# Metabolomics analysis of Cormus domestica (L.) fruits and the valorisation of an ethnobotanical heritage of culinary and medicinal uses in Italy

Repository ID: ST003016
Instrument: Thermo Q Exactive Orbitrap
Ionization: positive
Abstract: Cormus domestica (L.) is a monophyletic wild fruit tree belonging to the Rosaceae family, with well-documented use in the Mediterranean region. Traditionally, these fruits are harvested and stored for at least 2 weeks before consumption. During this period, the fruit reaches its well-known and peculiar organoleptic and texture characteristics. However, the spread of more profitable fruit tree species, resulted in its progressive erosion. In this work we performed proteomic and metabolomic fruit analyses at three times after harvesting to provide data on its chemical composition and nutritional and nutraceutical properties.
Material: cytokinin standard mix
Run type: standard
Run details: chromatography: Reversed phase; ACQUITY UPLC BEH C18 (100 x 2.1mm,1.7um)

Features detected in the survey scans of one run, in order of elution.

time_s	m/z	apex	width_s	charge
612	298.347	5.5e5	3	-
612	265.252	2.8e5	2	-
612	283.263	2.3e6	3	1
612	363.250	5.7e5	8	-
612	345.238	5.5e5	2	-
612	415.303	5.3e5	2	-
612	135.080	4.6e5	3	-
612	407.277	3.8e5	3	-
612	289.215	3.1e5	3	-
612	171.074	2.8e5	29	-
613	459.329	4.6e5	2	-
613	739.381	4.2e5	2	-
613	119.085	3.4e5	5	-
613	314.342	3.0e5	2	-
613	293.247	5.7e5	8	-
613	141.090	3.4e5	7	-
613	307.261	1.5e6	3	1
613	375.250	4.7e5	3	-
613	206.045	2.9e5	4	-
614	284.331	4.9e5	3	-
614	285.279	4.6e5	3	-
614	419.276	3.6e5	2	-
614	429.261	3.0e5	2	-
614	155.029	2.7e5	14	-
614	331.224	2.2e6	6	1
614	270.315	4.7e5	3	-
614	195.066	3.4e5	9	-
614	174.982	3.0e5	13	-
615	399.271	2.8e5	4	-
615	371.162	8.6e5	13	-
615	149.006	5.4e5	9	-
615	307.203	7.3e5	3	-
615	367.282	3.1e5	3	-
615	275.258	3.0e5	4	-
615	337.235	2.0e6	2	1
615	384.193	2.0e6	2	1
615	315.253	6.0e5	2	-
615	285.221	5.7e5	2	-
615	250.086	5.2e5	2	-
615	281.246	4.0e5	22	-
